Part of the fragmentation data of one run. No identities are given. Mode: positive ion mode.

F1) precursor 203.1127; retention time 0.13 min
mz[82.996] = 999; mz[143.049] = 539; mz[101.004] = 508; mz[143.028] = 205; mz[161.048] = 178; mz[101.945] = 173; mz[161.998] = 89; mz[173.099] = 61; mz[128.949] = 53; mz[102.966] = 47; mz[102.087] = 47; mz[143.016] = 37; mz[161.956] = 35; mz[119.014] = 34; mz[102.126] = 31; mz[101.966] = 27; mz[55.957] = 23

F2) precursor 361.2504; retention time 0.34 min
mz[102.124] = 999; mz[273.109] = 413; mz[88.109] = 370; mz[301.103] = 275; mz[255.100] = 205; mz[283.094] = 183; mz[343.112] = 134; mz[333.131] = 124; mz[227.107] = 88; mz[213.093] = 76; mz[199.113] = 61; mz[200.085] = 61; mz[315.119] = 56; mz[241.084] = 51; mz[240.976] = 49; mz[326.099] = 45; mz[163.068] = 43; mz[274.130] = 41

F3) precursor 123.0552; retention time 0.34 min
mz[80.047] = 999; mz[78.032] = 397; mz[53.039] = 176; mz[96.042] = 68; mz[106.025] = 66; mz[51.024] = 43; mz[79.038] = 30; mz[52.019] = 21

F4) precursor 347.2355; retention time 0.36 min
mz[287.098] = 999; mz[264.981] = 670; mz[265.104] = 632; mz[248.938] = 625; mz[265.082] = 568; mz[182.982] = 521; mz[268.997] = 361; mz[265.019] = 244; mz[186.996] = 243; mz[202.966] = 233; mz[269.143] = 230; mz[249.029] = 219; mz[176.035] = 201; mz[104.994] = 176; mz[265.144] = 174; mz[215.053] = 164; mz[347.237] = 163; mz[265.053] = 150

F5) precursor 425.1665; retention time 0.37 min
mz[260.926] = 999; mz[207.090] = 725; mz[327.124] = 686; mz[343.138] = 655; mz[261.048] = 478; mz[343.171] = 450; mz[284.972] = 426; mz[407.157] = 401; mz[295.151] = 349; mz[343.062] = 339; mz[96.923] = 322; mz[365.097] = 321; mz[327.176] = 280; mz[379.145] = 266; mz[343.109] = 255; mz[407.171] = 206; mz[261.111] = 198; mz[295.125] = 197

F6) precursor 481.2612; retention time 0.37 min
mz[136.940] = 999; mz[316.919] = 867; mz[300.942] = 763; mz[218.941] = 711; mz[317.097] = 601; mz[383.145] = 333; mz[234.918] = 234; mz[316.967] = 165; mz[382.957] = 150; mz[399.179] = 145; mz[331.072] = 142; mz[235.072] = 135; mz[399.066] = 131; mz[234.960] = 124; mz[301.103] = 122; mz[202.968] = 119; mz[398.972] = 118; mz[315.095] = 112

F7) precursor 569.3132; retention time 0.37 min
mz[569.310] = 999; mz[315.094] = 577; mz[299.117] = 130; mz[341.135] = 117; mz[329.130] = 112; mz[471.201] = 110; mz[405.173] = 103; mz[331.071] = 101; mz[509.081] = 100; mz[439.182] = 97; mz[284.972] = 95; mz[327.126] = 95; mz[509.146] = 91; mz[300.952] = 84; mz[307.093] = 81; mz[323.126] = 76; mz[285.124] = 75; mz[487.187] = 71

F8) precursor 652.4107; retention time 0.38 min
mz[292.867] = 999; mz[248.933] = 698; mz[554.868] = 681; mz[316.107] = 587; mz[292.884] = 530; mz[488.943] = 365; mz[456.894] = 353; mz[276.897] = 343; mz[364.156] = 315; mz[554.933] = 292; mz[554.977] = 292; mz[308.942] = 290; mz[495.071] = 276; mz[472.837] = 269; mz[220.937] = 245; mz[136.933] = 241; mz[325.132] = 223; mz[316.933] = 220

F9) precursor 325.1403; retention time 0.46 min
mz[247.160] = 999; mz[193.085] = 734; mz[208.169] = 652; mz[307.227] = 586; mz[195.092] = 577; mz[209.061] = 532; mz[139.076] = 513; mz[265.067] = 436; mz[209.116] = 435; mz[307.149] = 427; mz[195.047] = 420; mz[209.078] = 411; mz[137.060] = 391; mz[123.047] = 371; mz[307.191] = 352; mz[251.090] = 318; mz[176.996] = 311; mz[307.163] = 293

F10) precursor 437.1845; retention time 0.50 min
mz[437.188] = 999; mz[419.173] = 931; mz[377.262] = 678; mz[249.114] = 242; mz[221.109] = 227; mz[192.082] = 182; mz[206.082] = 130; mz[376.262] = 99; mz[348.139] = 63; mz[180.082] = 61; mz[391.243] = 59; mz[165.069] = 52; mz[420.244] = 51; mz[292.198] = 44; mz[391.169] = 44; mz[220.095] = 42; mz[194.107] = 39; mz[378.266] = 38

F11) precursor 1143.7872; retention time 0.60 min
mz[768.534] = 999; mz[393.286] = 979; mz[376.259] = 698; mz[1143.782] = 346; mz[751.510] = 247

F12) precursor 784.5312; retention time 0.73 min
mz[393.272] = 999; mz[376.258] = 920; mz[392.254] = 629; mz[767.494] = 117; mz[374.247] = 60; mz[308.196] = 55; mz[375.248] = 38; mz[767.528] = 34; mz[309.199] = 34; mz[409.276] = 31; mz[414.231] = 23

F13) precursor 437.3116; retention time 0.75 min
mz[392.253] = 999; mz[437.309] = 795; mz[308.197] = 385; mz[374.243] = 326; mz[402.338] = 109; mz[385.313] = 75; mz[207.112] = 57; mz[384.328] = 49; mz[224.137] = 47; mz[420.344] = 37; mz[403.323] = 30; mz[100.111] = 28; mz[57.073] = 21

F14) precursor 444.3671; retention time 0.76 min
mz[444.369] = 999; mz[427.309] = 316; mz[315.180] = 137; mz[88.113] = 133; mz[409.292] = 128; mz[427.149] = 117; mz[324.188] = 99; mz[341.072] = 83; mz[335.256] = 82; mz[133.094] = 75; mz[315.195] = 74; mz[427.374] = 72; mz[361.141] = 66; mz[409.334] = 61; mz[391.288] = 59; mz[165.056] = 58; mz[342.151] = 55; mz[217.963] = 52

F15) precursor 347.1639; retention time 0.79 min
mz[347.168] = 999; mz[329.150] = 572; mz[291.174] = 227; mz[273.159] = 198; mz[119.085] = 196; mz[243.117] = 145; mz[301.154] = 123; mz[330.006] = 109; mz[258.143] = 107; mz[251.108] = 99; mz[227.005] = 96; mz[319.167] = 70; mz[183.005] = 56; mz[225.046] = 55; mz[303.174] = 54; mz[213.128] = 53; mz[329.179] = 37; mz[241.124] = 36

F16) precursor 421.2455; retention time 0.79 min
mz[421.248] = 999; mz[376.261] = 478; mz[257.001] = 292; mz[291.194] = 206; mz[195.122] = 196; mz[240.983] = 165; mz[375.250] = 105; mz[196.127] = 95; mz[57.075] = 85; mz[338.979] = 83; mz[198.957] = 76; mz[235.125] = 76; mz[404.231] = 73; mz[319.189] = 65; mz[310.050] = 64; mz[301.033] = 63; mz[192.186] = 63; mz[256.962] = 58

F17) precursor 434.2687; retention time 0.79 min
mz[434.273] = 999; mz[88.113] = 655; mz[88.078] = 32; mz[351.231] = 24; mz[95.091] = 23; mz[333.216] = 17

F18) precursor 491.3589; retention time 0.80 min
mz[491.356] = 999; mz[392.254] = 656; mz[308.198] = 226; mz[374.244] = 204; mz[100.112] = 49; mz[207.112] = 41; mz[431.195] = 30; mz[224.139] = 18; mz[474.324] = 14

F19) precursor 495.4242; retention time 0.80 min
mz[495.425] = 999; mz[102.128] = 253; mz[437.368] = 250; mz[375.124] = 136; mz[103.132] = 123; mz[59.064] = 95; mz[331.139] = 83; mz[478.251] = 65; mz[394.241] = 59; mz[435.174] = 54; mz[435.200] = 50; mz[435.142] = 43; mz[213.056] = 33; mz[331.167] = 30; mz[332.130] = 27; mz[402.337] = 22; mz[375.154] = 14; mz[315.135] = 13

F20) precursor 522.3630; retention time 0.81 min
mz[522.365] = 999; mz[102.129] = 322; mz[423.354] = 269; mz[462.134] = 74; mz[337.279] = 51; mz[88.116] = 32; mz[520.690] = 31; mz[337.265] = 25; mz[60.083] = 21; mz[100.116] = 18; mz[389.305] = 9; mz[60.086] = 7

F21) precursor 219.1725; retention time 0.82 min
mz[98.976] = 999; mz[219.174] = 457; mz[159.031] = 282; mz[158.998] = 115; mz[203.143] = 83; mz[54.989] = 73; mz[161.135] = 56; mz[201.165] = 43; mz[133.100] = 41; mz[71.956] = 39; mz[170.117] = 32; mz[177.042] = 24; mz[117.068] = 21; mz[188.126] = 21; mz[91.058] = 20; mz[121.105] = 20

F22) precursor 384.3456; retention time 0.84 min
mz[384.344] = 999; mz[88.113] = 434; mz[349.276] = 284; mz[367.256] = 206; mz[367.290] = 122; mz[331.261] = 121; mz[321.281] = 99; mz[367.193] = 88; mz[366.294] = 79; mz[288.926] = 70; mz[323.994] = 70; mz[343.206] = 68; mz[303.266] = 64; mz[247.074] = 58; mz[100.113] = 57; mz[227.129] = 48; mz[255.118] = 44; mz[121.103] = 40

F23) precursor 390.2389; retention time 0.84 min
mz[390.241] = 999; mz[306.175] = 93; mz[306.189] = 56; mz[57.075] = 54; mz[373.171] = 53; mz[355.287] = 42; mz[88.114] = 34; mz[330.149] = 30; mz[123.117] = 24; mz[102.130] = 22; mz[355.247] = 21; mz[349.060] = 21; mz[149.035] = 20; mz[100.119] = 17; mz[222.130] = 16; mz[100.108] = 6

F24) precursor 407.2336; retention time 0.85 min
mz[407.234] = 999; mz[59.064] = 256; mz[347.168] = 142; mz[324.195] = 82; mz[390.234] = 75; mz[301.122] = 40; mz[277.175] = 38; mz[88.115] = 36; mz[244.907] = 36; mz[241.061] = 35; mz[361.234] = 29; mz[84.079] = 21; mz[249.190] = 12

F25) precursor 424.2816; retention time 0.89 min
mz[424.284] = 999; mz[88.113] = 525; mz[239.147] = 334; mz[407.339] = 253; mz[364.145] = 149; mz[407.274] = 130; mz[289.104] = 105; mz[407.238] = 83; mz[389.262] = 78; mz[247.093] = 70; mz[365.171] = 68; mz[323.221] = 59; mz[243.957] = 58; mz[281.146] = 55; mz[201.097] = 49; mz[365.213] = 47; mz[133.089] = 46; mz[149.022] = 43

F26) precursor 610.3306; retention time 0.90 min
mz[610.327] = 999; mz[511.225] = 334; mz[393.143] = 66; mz[100.112] = 57; mz[433.178] = 42; mz[550.170] = 23; mz[509.598] = 22; mz[313.269] = 17; mz[355.075] = 15; mz[333.116] = 15; mz[184.070] = 12; mz[355.096] = 11; mz[506.070] = 10; mz[498.225] = 9

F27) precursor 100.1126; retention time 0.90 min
mz[55.058] = 999; mz[100.114] = 915; mz[83.088] = 880; mz[53.041] = 30; mz[58.033] = 23

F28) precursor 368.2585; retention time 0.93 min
mz[88.113] = 999; mz[368.257] = 651; mz[350.303] = 450; mz[351.192] = 261; mz[277.083] = 228; mz[351.203] = 223; mz[333.278] = 195; mz[351.290] = 167; mz[119.084] = 159; mz[351.251] = 141; mz[193.067] = 131; mz[333.196] = 120; mz[293.203] = 97; mz[351.153] = 88; mz[333.261] = 86; mz[308.020] = 74; mz[350.280] = 70; mz[309.200] = 66

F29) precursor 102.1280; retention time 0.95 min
mz[102.130] = 999; mz[60.048] = 559; mz[60.084] = 258; mz[58.066] = 11

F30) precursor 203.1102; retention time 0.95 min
mz[203.107] = 999; mz[143.053] = 884; mz[82.999] = 802; mz[101.008] = 666; mz[161.096] = 554; mz[143.016] = 147; mz[185.079] = 115; mz[119.019] = 77; mz[111.001] = 74; mz[131.049] = 73; mz[115.059] = 68; mz[161.068] = 54; mz[145.068] = 51; mz[147.119] = 34; mz[146.071] = 34; mz[144.059] = 34; mz[145.057] = 25; mz[185.096] = 19

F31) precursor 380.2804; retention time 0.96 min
mz[380.279] = 999; mz[88.114] = 758; mz[119.087] = 144; mz[102.128] = 89; mz[245.069] = 72; mz[363.325] = 70; mz[345.194] = 69; mz[345.155] = 64; mz[195.127] = 58; mz[363.198] = 53; mz[363.250] = 53; mz[363.172] = 48; mz[363.154] = 35; mz[363.279] = 35; mz[279.082] = 31; mz[279.134] = 31; mz[91.054] = 31; mz[259.969] = 30

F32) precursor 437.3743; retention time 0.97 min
mz[437.373] = 999; mz[402.335] = 244; mz[385.307] = 163; mz[403.323] = 136; mz[420.344] = 118; mz[384.325] = 114; mz[419.368] = 76; mz[367.301] = 50; mz[392.257] = 46; mz[420.373] = 31; mz[359.331] = 27; mz[276.234] = 24; mz[256.967] = 23; mz[95.087] = 19; mz[259.198] = 18; mz[273.223] = 16; mz[420.268] = 16; mz[173.133] = 15

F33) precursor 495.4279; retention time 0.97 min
mz[495.423] = 999; mz[437.372] = 243; mz[88.113] = 171; mz[331.155] = 160; mz[59.063] = 130; mz[408.248] = 112; mz[184.072] = 77; mz[437.403] = 58; mz[435.156] = 40; mz[402.333] = 30; mz[435.205] = 30; mz[385.307] = 22; mz[493.873] = 17; mz[185.075] = 17; mz[98.979] = 12; mz[435.216] = 12; mz[435.119] = 12; mz[391.183] = 11

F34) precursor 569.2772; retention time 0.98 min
mz[569.271] = 999; mz[184.072] = 106; mz[59.063] = 79; mz[185.077] = 30; mz[551.340] = 8; mz[125.001] = 7; mz[551.325] = 5

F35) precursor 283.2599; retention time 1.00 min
mz[102.971] = 999; mz[265.214] = 880; mz[223.048] = 768; mz[114.961] = 749; mz[137.104] = 482; mz[227.094] = 465; mz[171.020] = 437; mz[162.991] = 361; mz[57.074] = 350; mz[223.011] = 307; mz[197.105] = 289; mz[265.247] = 251; mz[141.128] = 244; mz[247.236] = 243; mz[237.150] = 238; mz[102.984] = 235; mz[223.111] = 230; mz[97.108] = 203

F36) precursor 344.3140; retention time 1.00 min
mz[327.078] = 999; mz[327.009] = 310; mz[98.985] = 234; mz[271.152] = 205; mz[251.002] = 183; mz[344.315] = 121; mz[174.993] = 114; mz[163.076] = 102; mz[327.210] = 88; mz[215.025] = 82; mz[327.243] = 71; mz[251.046] = 68; mz[309.277] = 68; mz[197.084] = 63; mz[303.130] = 51; mz[88.114] = 50; mz[326.304] = 47; mz[308.287] = 46

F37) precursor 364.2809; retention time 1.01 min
mz[88.113] = 999; mz[364.280] = 584; mz[347.166] = 279; mz[329.140] = 59; mz[322.995] = 59; mz[329.262] = 53; mz[199.975] = 51; mz[291.223] = 50; mz[252.050] = 46; mz[329.160] = 40; mz[301.166] = 38; mz[291.181] = 37; mz[88.075] = 34; mz[133.102] = 34; mz[101.061] = 29; mz[347.260] = 27; mz[336.151] = 27; mz[143.089] = 26

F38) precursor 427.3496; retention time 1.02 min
mz[427.346] = 999; mz[367.210] = 309; mz[409.233] = 297; mz[367.144] = 155; mz[410.245] = 149; mz[410.156] = 119; mz[59.065] = 116; mz[367.255] = 112; mz[197.085] = 103; mz[410.203] = 89; mz[410.286] = 89; mz[367.189] = 84; mz[195.144] = 82; mz[179.105] = 79; mz[133.100] = 68; mz[101.114] = 66; mz[102.123] = 59; mz[88.114] = 55

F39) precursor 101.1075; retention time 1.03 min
mz[101.111] = 999; mz[59.063] = 278; mz[84.091] = 238; mz[56.061] = 121; mz[55.057] = 95; mz[82.999] = 74; mz[59.075] = 36; mz[59.086] = 27

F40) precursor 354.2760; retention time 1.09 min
mz[337.177] = 999; mz[88.114] = 484; mz[337.274] = 303; mz[143.087] = 209; mz[135.081] = 171; mz[319.170] = 125; mz[295.166] = 124; mz[59.064] = 112; mz[319.189] = 104; mz[119.084] = 104; mz[271.934] = 103; mz[253.148] = 93; mz[128.061] = 79; mz[337.207] = 72; mz[147.117] = 71; mz[294.120] = 67; mz[143.080] = 63; mz[277.162] = 52

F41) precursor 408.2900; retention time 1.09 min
mz[88.113] = 999; mz[390.238] = 806; mz[306.182] = 528; mz[372.225] = 358; mz[223.111] = 313; mz[324.189] = 171; mz[149.022] = 153; mz[391.290] = 137; mz[222.122] = 124; mz[307.159] = 109; mz[57.074] = 99; mz[167.029] = 55; mz[288.169] = 54; mz[372.252] = 51; mz[349.171] = 40; mz[324.200] = 38; mz[278.192] = 36; mz[232.103] = 32

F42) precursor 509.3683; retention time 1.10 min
mz[509.364] = 999; mz[102.126] = 268; mz[88.116] = 89; mz[408.282] = 60; mz[408.245] = 58; mz[451.398] = 51; mz[409.255] = 48; mz[410.248] = 36; mz[392.240] = 35; mz[492.300] = 26; mz[405.026] = 24; mz[337.178] = 22; mz[59.063] = 14; mz[101.110] = 6

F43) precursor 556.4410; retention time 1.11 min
mz[556.439] = 999; mz[371.227] = 256; mz[184.075] = 102; mz[511.228] = 73; mz[415.268] = 70; mz[133.080] = 51; mz[511.204] = 48; mz[89.058] = 47; mz[539.414] = 40; mz[511.252] = 29; mz[102.130] = 26; mz[373.100] = 25; mz[255.157] = 21; mz[539.399] = 20; mz[496.204] = 19; mz[177.113] = 17; mz[177.130] = 17; mz[244.261] = 13

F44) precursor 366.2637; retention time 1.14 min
mz[88.113] = 999; mz[366.267] = 510; mz[279.091] = 167; mz[291.134] = 89; mz[231.103] = 73; mz[349.273] = 54; mz[348.225] = 50; mz[119.085] = 49; mz[279.107] = 47; mz[213.091] = 31; mz[348.289] = 30; mz[349.175] = 29; mz[181.064] = 29; mz[306.147] = 28; mz[349.224] = 25; mz[348.298] = 25; mz[321.187] = 24; mz[324.192] = 22

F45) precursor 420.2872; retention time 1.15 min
mz[88.113] = 999; mz[361.231] = 392; mz[325.036] = 290; mz[403.229] = 249; mz[300.181] = 173; mz[136.081] = 133; mz[100.117] = 121; mz[313.016] = 113; mz[325.048] = 103; mz[317.193] = 101; mz[276.169] = 95; mz[403.343] = 86; mz[167.145] = 55; mz[165.056] = 55; mz[312.999] = 50; mz[113.062] = 45; mz[195.135] = 30; mz[403.258] = 29

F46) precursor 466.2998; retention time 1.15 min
mz[88.111] = 999; mz[85.031] = 808; mz[100.121] = 564; mz[97.073] = 493; mz[369.294] = 481; mz[59.071] = 289; mz[407.184] = 253; mz[364.260] = 239; mz[59.063] = 96

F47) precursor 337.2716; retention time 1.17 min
mz[59.063] = 999; mz[254.148] = 901; mz[279.095] = 859; mz[216.945] = 605; mz[201.048] = 364; mz[302.166] = 357; mz[236.105] = 316; mz[319.116] = 275; mz[277.215] = 257; mz[97.103] = 203; mz[83.083] = 187; mz[119.089] = 168; mz[180.997] = 138; mz[123.117] = 114; mz[91.051] = 98; mz[84.079] = 94; mz[277.225] = 86; mz[55.059] = 76

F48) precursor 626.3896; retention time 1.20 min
mz[568.336] = 999; mz[184.073] = 252; mz[626.385] = 118; mz[503.188] = 50; mz[550.331] = 44; mz[564.239] = 22

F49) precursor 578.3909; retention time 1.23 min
mz[520.337] = 999; mz[184.073] = 301; mz[578.385] = 170; mz[502.330] = 56

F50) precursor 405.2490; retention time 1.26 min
mz[405.251] = 999; mz[375.250] = 450; mz[303.182] = 411; mz[291.193] = 154; mz[207.139] = 23; mz[135.067] = 22; mz[375.287] = 19; mz[237.137] = 15; mz[57.079] = 15; mz[322.213] = 14; mz[57.071] = 11

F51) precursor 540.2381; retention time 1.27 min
mz[479.182] = 999; mz[540.241] = 464; mz[482.326] = 161; mz[343.203] = 104; mz[523.216] = 69; mz[327.198] = 59; mz[136.934] = 46; mz[405.151] = 39; mz[88.116] = 37; mz[184.067] = 35; mz[385.271] = 34; mz[482.289] = 29; mz[403.023] = 26; mz[343.178] = 24

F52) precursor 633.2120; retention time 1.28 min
mz[633.216] = 999; mz[515.135] = 200; mz[573.258] = 98; mz[555.186] = 53; mz[321.032] = 32; mz[437.101] = 29; mz[555.166] = 23; mz[546.364] = 18; mz[520.338] = 17; mz[477.126] = 16; mz[470.168] = 12; mz[574.194] = 11; mz[184.076] = 11; mz[531.255] = 10; mz[119.093] = 10; mz[616.216] = 8; mz[616.241] = 8; mz[450.267] = 8

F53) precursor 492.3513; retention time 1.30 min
mz[492.356] = 999; mz[88.113] = 206; mz[405.248] = 175; mz[363.173] = 120; mz[475.291] = 99; mz[375.252] = 40; mz[419.233] = 36; mz[307.110] = 31; mz[102.129] = 24; mz[303.181] = 22; mz[419.251] = 20; mz[475.351] = 17; mz[251.057] = 16; mz[461.733] = 13; mz[383.303] = 12; mz[184.063] = 8; mz[307.087] = 7; mz[307.127] = 7

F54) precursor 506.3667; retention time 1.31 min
mz[365.268] = 999; mz[506.360] = 439; mz[102.129] = 102; mz[405.250] = 40; mz[407.253] = 27; mz[81.072] = 21

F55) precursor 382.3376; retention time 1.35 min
mz[341.178] = 999; mz[382.337] = 864; mz[365.254] = 335; mz[365.317] = 298; mz[59.063] = 234; mz[364.331] = 223; mz[322.279] = 140; mz[319.218] = 139; mz[213.130] = 114; mz[347.232] = 109; mz[88.111] = 98; mz[100.116] = 96; mz[149.019] = 95; mz[217.948] = 86; mz[365.151] = 74; mz[295.216] = 67; mz[123.075] = 43; mz[102.127] = 39

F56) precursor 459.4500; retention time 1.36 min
mz[459.450] = 999; mz[442.329] = 747; mz[399.180] = 660; mz[88.113] = 573; mz[339.180] = 467; mz[339.219] = 421; mz[59.064] = 373; mz[341.165] = 281; mz[316.188] = 271; mz[279.156] = 254; mz[442.303] = 214; mz[177.109] = 135; mz[341.190] = 94; mz[279.165] = 85; mz[399.233] = 76; mz[102.130] = 51; mz[321.209] = 45; mz[133.086] = 29

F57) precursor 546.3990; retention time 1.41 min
mz[184.073] = 999; mz[529.371] = 286; mz[528.342] = 96; mz[403.232] = 69; mz[291.230] = 54; mz[124.999] = 42; mz[247.205] = 31; mz[133.086] = 30; mz[177.114] = 24; mz[86.098] = 21

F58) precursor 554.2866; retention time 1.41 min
mz[496.336] = 999; mz[413.266] = 686; mz[554.285] = 568; mz[184.072] = 263; mz[478.324] = 42

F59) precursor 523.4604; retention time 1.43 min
mz[184.073] = 999; mz[523.456] = 797; mz[185.077] = 324; mz[465.404] = 198; mz[505.342] = 185; mz[417.207] = 168; mz[493.268] = 122; mz[59.061] = 104; mz[505.312] = 103; mz[463.207] = 99; mz[104.109] = 78; mz[413.364] = 75; mz[317.179] = 65; mz[265.148] = 60; mz[403.181] = 55; mz[186.111] = 50; mz[86.096] = 34; mz[102.133] = 28

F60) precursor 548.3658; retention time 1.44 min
mz[184.073] = 999; mz[531.382] = 269; mz[185.076] = 180; mz[233.153] = 128; mz[513.373] = 111; mz[430.222] = 92; mz[186.078] = 92; mz[125.000] = 82; mz[505.221] = 82; mz[505.239] = 82; mz[428.139] = 79; mz[488.179] = 56; mz[384.145] = 46; mz[89.061] = 45; mz[290.210] = 45; mz[530.364] = 34; mz[132.139] = 27; mz[86.095] = 26

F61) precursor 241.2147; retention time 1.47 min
mz[98.976] = 999; mz[180.979] = 412; mz[140.001] = 394; mz[241.213] = 196; mz[159.037] = 137; mz[200.028] = 121; mz[158.997] = 113; mz[199.100] = 69; mz[157.098] = 61; mz[69.072] = 54; mz[54.991] = 51; mz[223.207] = 49; mz[67.059] = 47; mz[167.146] = 42; mz[135.114] = 38; mz[128.091] = 37; mz[223.220] = 36; mz[55.057] = 36

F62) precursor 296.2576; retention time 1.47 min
mz[296.255] = 999; mz[149.022] = 735; mz[279.163] = 375; mz[279.180] = 286; mz[279.136] = 222; mz[170.094] = 199; mz[236.169] = 175; mz[254.153] = 152; mz[213.121] = 139; mz[278.260] = 127; mz[87.048] = 124; mz[209.161] = 110; mz[200.059] = 108; mz[184.177] = 103; mz[181.134] = 102; mz[167.116] = 98; mz[153.064] = 94; mz[243.213] = 89

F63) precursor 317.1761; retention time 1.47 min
mz[317.180] = 999; mz[256.960] = 331; mz[282.265] = 116; mz[214.953] = 114; mz[196.918] = 97; mz[299.280] = 60; mz[98.977] = 42; mz[256.982] = 28; mz[136.928] = 20; mz[300.256] = 15; mz[275.182] = 14; mz[54.986] = 13

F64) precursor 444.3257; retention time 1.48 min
mz[427.308] = 999; mz[315.182] = 546; mz[409.345] = 356; mz[427.350] = 273; mz[133.092] = 203; mz[59.063] = 203; mz[409.245] = 178; mz[233.184] = 134; mz[100.110] = 132; mz[100.115] = 132; mz[88.121] = 124; mz[100.120] = 88; mz[100.129] = 88; mz[282.274] = 74; mz[88.115] = 62

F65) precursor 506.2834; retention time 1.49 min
mz[365.268] = 999; mz[506.288] = 838; mz[365.298] = 125; mz[489.236] = 97; mz[419.250] = 72; mz[455.190] = 56; mz[88.115] = 41; mz[93.066] = 38; mz[100.110] = 35; mz[367.204] = 34; mz[296.206] = 30

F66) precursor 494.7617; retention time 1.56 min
mz[463.760] = 999; mz[478.315] = 846; mz[184.071] = 824; mz[472.767] = 673; mz[313.266] = 547; mz[431.192] = 535; mz[432.203] = 429; mz[464.277] = 333; mz[104.106] = 316; mz[192.959] = 215; mz[88.111] = 145; mz[473.265] = 112; mz[174.947] = 68

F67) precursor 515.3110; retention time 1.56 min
mz[515.311] = 999; mz[478.329] = 128; mz[104.108] = 91; mz[485.776] = 42; mz[431.187] = 40; mz[313.277] = 36; mz[162.948] = 36; mz[419.183] = 22; mz[240.098] = 18; mz[475.215] = 17; mz[486.274] = 15; mz[295.199] = 14; mz[419.250] = 12; mz[511.163] = 12; mz[479.318] = 12; mz[316.949] = 11; mz[478.251] = 11; mz[192.952] = 10

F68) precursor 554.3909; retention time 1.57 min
mz[496.339] = 999; mz[184.073] = 145; mz[554.391] = 128; mz[478.327] = 72; mz[104.108] = 25

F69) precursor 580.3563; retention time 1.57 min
mz[580.358] = 999; mz[184.073] = 351; mz[522.354] = 186; mz[124.998] = 13; mz[504.353] = 9; mz[166.063] = 9; mz[497.343] = 8

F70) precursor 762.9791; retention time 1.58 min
mz[762.974] = 999; mz[515.310] = 79; mz[104.107] = 39; mz[478.329] = 37; mz[496.337] = 28; mz[515.814] = 19; mz[485.782] = 17; mz[510.352] = 14; mz[760.540] = 11; mz[599.210] = 9; mz[240.106] = 9; mz[534.276] = 9; mz[184.077] = 8; mz[313.273] = 6; mz[614.233] = 6; mz[555.170] = 6; mz[513.669] = 6

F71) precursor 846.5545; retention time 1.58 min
mz[518.320] = 999; mz[846.544] = 157; mz[459.245] = 106

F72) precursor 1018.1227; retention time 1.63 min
mz[1018.126] = 999; mz[496.337] = 95; mz[522.352] = 50; mz[184.073] = 36; mz[497.341] = 24; mz[518.322] = 15; mz[523.355] = 15; mz[955.509] = 13; mz[478.325] = 13; mz[770.466] = 13; mz[991.669] = 11; mz[104.109] = 11; mz[510.351] = 10; mz[941.487] = 10; mz[1014.873] = 8; mz[1013.659] = 6; mz[629.231] = 6

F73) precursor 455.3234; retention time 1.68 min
mz[314.277] = 999; mz[437.285] = 364; mz[313.274] = 145; mz[394.245] = 79; mz[283.283] = 71

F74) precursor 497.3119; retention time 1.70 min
mz[184.073] = 999; mz[479.331] = 568; mz[185.076] = 313; mz[104.108] = 213; mz[124.999] = 77; mz[105.111] = 70; mz[314.277] = 64; mz[495.762] = 48; mz[86.098] = 45; mz[420.259] = 29; mz[166.062] = 25; mz[258.110] = 21

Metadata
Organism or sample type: Mus musculus
Study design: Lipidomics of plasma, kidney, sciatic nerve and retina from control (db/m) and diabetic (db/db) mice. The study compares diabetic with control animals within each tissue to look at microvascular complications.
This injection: enos background: +/+; material: kidney; health: diabetic; genotype: db/db
Data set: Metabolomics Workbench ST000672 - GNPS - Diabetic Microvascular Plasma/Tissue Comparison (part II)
